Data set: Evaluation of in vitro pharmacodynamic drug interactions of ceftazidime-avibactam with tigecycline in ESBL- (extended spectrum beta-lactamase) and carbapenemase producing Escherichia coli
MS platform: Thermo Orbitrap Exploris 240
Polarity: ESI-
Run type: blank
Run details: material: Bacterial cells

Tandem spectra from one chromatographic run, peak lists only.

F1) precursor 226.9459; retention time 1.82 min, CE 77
m (5-25%): m/z 57.976,226.945
vs (60-100%): m/z 106.041

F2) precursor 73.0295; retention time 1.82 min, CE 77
vs (60-100%): m/z 73.030

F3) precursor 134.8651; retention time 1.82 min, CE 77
w (0-5%): m/z 134.830,134.894
vs (60-100%): m/z 134.866

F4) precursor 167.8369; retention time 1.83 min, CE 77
w (0-5%): m/z 71.066,144.085
m (5-25%): m/z 167.837
vs (60-100%): m/z 132.868

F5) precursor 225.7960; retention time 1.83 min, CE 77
w (0-5%): m/z 62.095,95.046,117.920
m (5-25%): m/z 127.897,225.796
s (25-60%): m/z 123.902
vs (60-100%): m/z 125.900

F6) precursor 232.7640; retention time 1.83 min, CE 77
w (0-5%): m/z 154.948
m (5-25%): m/z 214.914,232.764
vs (60-100%): m/z 132.868,134.866

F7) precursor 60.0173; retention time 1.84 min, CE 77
w (0-5%): m/z 59.985
vs (60-100%): m/z 60.017

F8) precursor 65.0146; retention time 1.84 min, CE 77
w (0-5%): m/z 64.007
vs (60-100%): m/z 65.015

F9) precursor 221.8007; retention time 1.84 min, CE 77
w (0-5%): m/z 61.989,132.868,155.968,159.887
m (5-25%): m/z 221.801
vs (60-100%): m/z 123.902

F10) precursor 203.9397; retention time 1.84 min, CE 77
w (0-5%): m/z 65.015,114.937,123.902
m (5-25%): m/z 125.900,203.939
vs (60-100%): m/z 106.041

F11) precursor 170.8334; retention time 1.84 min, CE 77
m (5-25%): m/z 65.015,129.045,144.056
vs (60-100%): m/z 170.833

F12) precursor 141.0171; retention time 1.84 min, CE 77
w (0-5%): m/z 90.114
vs (60-100%): m/z 59.014

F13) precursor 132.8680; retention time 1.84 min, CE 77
w (0-5%): m/z 65.015,106.041
vs (60-100%): m/z 132.868

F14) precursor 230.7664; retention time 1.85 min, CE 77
w (0-5%): m/z 107.045
m (5-25%): m/z 230.766
vs (60-100%): m/z 132.868

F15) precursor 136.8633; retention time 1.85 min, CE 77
w (0-5%): m/z 76.970,92.977
m (5-25%): m/z 59.014
vs (60-100%): m/z 136.863

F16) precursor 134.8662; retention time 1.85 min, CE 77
w (0-5%): m/z 134.838,134.887,134.893
vs (60-100%): m/z 134.866

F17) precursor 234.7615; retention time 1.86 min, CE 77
m (5-25%): m/z 66.010,132.868,234.762
s (25-60%): m/z 136.863
vs (60-100%): m/z 134.865

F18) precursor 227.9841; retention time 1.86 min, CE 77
w (0-5%): m/z 85.998
m (5-25%): m/z 183.995
s (25-60%): m/z 125.900,127.897
vs (60-100%): m/z 106.041

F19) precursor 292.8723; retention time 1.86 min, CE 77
w (0-5%): m/z 118.035
m (5-25%): m/z 96.960,106.042,123.903,154.145,192.082,192.116,203.941
s (25-60%): m/z 194.974,220.148,236.106,274.881
vs (60-100%): m/z 221.155

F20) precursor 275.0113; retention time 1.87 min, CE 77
w (0-5%): m/z 115.075,122.390
m (5-25%): m/z 275.012
vs (60-100%): m/z 106.041

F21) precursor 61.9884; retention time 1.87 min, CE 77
m (5-25%): m/z 45.994
vs (60-100%): m/z 61.988

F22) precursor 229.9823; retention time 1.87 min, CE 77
m (5-25%): m/z 119.015,124.115,127.898,185.992
s (25-60%): m/z 132.868
vs (60-100%): m/z 106.041

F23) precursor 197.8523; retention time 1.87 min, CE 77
m (5-25%): m/z 65.015,107.037,107.045,108.021,141.858,157.052
vs (60-100%): m/z 61.988

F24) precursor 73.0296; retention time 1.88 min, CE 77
vs (60-100%): m/z 73.030

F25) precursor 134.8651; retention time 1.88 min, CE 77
w (0-5%): m/z 134.830,134.893,135.045
vs (60-100%): m/z 134.866

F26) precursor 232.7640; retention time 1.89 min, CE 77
w (0-5%): m/z 134.893,154.948
m (5-25%): m/z 214.914,232.764
vs (60-100%): m/z 132.868,134.866

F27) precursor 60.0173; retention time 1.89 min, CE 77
w (0-5%): m/z 59.985
vs (60-100%): m/z 60.017

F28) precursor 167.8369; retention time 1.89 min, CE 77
w (0-5%): m/z 45.305
m (5-25%): m/z 167.837
vs (60-100%): m/z 132.868

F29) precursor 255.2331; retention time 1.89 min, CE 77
w (0-5%): m/z 168.169
vs (60-100%): m/z 255.233

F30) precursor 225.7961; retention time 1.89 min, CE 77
m (5-25%): m/z 123.902,127.897,225.796
vs (60-100%): m/z 125.900

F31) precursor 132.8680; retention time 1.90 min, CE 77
w (0-5%): m/z 65.015,106.041
vs (60-100%): m/z 132.868

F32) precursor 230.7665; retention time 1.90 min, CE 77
m (5-25%): m/z 230.767
vs (60-100%): m/z 132.868

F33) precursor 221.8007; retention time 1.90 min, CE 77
w (0-5%): m/z 61.988,94.923,132.869,159.888
m (5-25%): m/z 221.800
vs (60-100%): m/z 123.902

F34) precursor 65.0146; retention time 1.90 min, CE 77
w (0-5%): m/z 55.926
vs (60-100%): m/z 65.015

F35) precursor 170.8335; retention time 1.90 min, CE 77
m (5-25%): m/z 41.689,52.207,88.530,100.263,132.459
vs (60-100%): m/z 170.833

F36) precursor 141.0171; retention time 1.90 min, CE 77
w (0-5%): m/z 40.303,57.162,74.448,108.459
vs (60-100%): m/z 59.014

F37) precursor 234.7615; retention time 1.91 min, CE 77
w (0-5%): m/z 62.004,66.010
m (5-25%): m/z 132.868,234.761
s (25-60%): m/z 136.863
vs (60-100%): m/z 134.865

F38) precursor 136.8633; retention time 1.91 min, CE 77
w (0-5%): m/z 58.017,76.075,92.977
m (5-25%): m/z 59.014
vs (60-100%): m/z 136.863

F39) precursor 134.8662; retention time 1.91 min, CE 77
w (0-5%): m/z 134.844,134.893,134.908,135.044
vs (60-100%): m/z 134.865

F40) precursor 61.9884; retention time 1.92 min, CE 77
m (5-25%): m/z 45.994
vs (60-100%): m/z 61.988

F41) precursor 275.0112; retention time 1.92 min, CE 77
w (0-5%): m/z 64.946,93.107,230.758,255.848
m (5-25%): m/z 275.011
vs (60-100%): m/z 106.041

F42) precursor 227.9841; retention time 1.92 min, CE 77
w (0-5%): m/z 70.927,71.887,149.871
m (5-25%): m/z 183.994
s (25-60%): m/z 125.900,127.898
vs (60-100%): m/z 106.041

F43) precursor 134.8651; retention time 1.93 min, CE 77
w (0-5%): m/z 134.839,134.894,134.907
vs (60-100%): m/z 134.866

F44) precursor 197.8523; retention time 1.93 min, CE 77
m (5-25%): m/z 52.819,55.165,75.569,94.508,141.267
vs (60-100%): m/z 61.988

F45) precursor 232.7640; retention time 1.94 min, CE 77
w (0-5%): m/z 154.948,214.914
m (5-25%): m/z 232.764
vs (60-100%): m/z 132.868,134.866

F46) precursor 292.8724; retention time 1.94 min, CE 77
w (0-5%): m/z 107.870
m (5-25%): m/z 106.041,123.902,192.116,243.954
s (25-60%): m/z 194.974,220.147,236.106,274.881
vs (60-100%): m/z 221.155

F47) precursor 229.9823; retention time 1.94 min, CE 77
m (5-25%): m/z 120.857,127.897,185.993
s (25-60%): m/z 132.868
vs (60-100%): m/z 106.041

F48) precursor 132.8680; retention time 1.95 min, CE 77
w (0-5%): m/z 65.015,106.041
vs (60-100%): m/z 132.868

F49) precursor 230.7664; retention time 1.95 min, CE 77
w (0-5%): m/z 230.766
vs (60-100%): m/z 132.868

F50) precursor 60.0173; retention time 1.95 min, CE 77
w (0-5%): m/z 59.985
vs (60-100%): m/z 60.017

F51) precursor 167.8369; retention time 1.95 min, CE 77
w (0-5%): m/z 59.724,84.848,88.199,95.289,106.530,113.118
m (5-25%): m/z 167.837
vs (60-100%): m/z 132.868

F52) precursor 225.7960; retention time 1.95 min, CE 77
w (0-5%): m/z 53.921,134.865,155.983,162.091
m (5-25%): m/z 127.898,225.796
s (25-60%): m/z 123.902
vs (60-100%): m/z 125.900

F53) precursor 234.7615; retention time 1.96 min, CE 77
w (0-5%): m/z 59.014,66.010,221.879
m (5-25%): m/z 132.868,234.762
s (25-60%): m/z 136.863
vs (60-100%): m/z 134.865

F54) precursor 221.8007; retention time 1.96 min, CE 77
w (0-5%): m/z 61.988,132.869,159.886,194.114
m (5-25%): m/z 221.801
vs (60-100%): m/z 123.902

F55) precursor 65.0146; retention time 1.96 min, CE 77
w (0-5%): m/z 64.007
vs (60-100%): m/z 65.015

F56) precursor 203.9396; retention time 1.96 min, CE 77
w (0-5%): m/z 65.015,125.900
m (5-25%): m/z 123.903,203.939
vs (60-100%): m/z 106.041

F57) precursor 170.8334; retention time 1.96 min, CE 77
m (5-25%): m/z 65.015,83.001,89.015,144.057
vs (60-100%): m/z 170.833

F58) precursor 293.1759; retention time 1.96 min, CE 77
w (0-5%): m/z 161.063,161.904
m (5-25%): m/z 71.014,106.041,192.116,194.975,274.881
s (25-60%): m/z 220.147
vs (60-100%): m/z 221.155,236.106

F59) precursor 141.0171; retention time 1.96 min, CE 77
w (0-5%): m/z 53.419,54.332,87.998,94.619
vs (60-100%): m/z 59.014

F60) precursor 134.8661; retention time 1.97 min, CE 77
w (0-5%): m/z 134.844,134.894,134.908
vs (60-100%): m/z 134.866
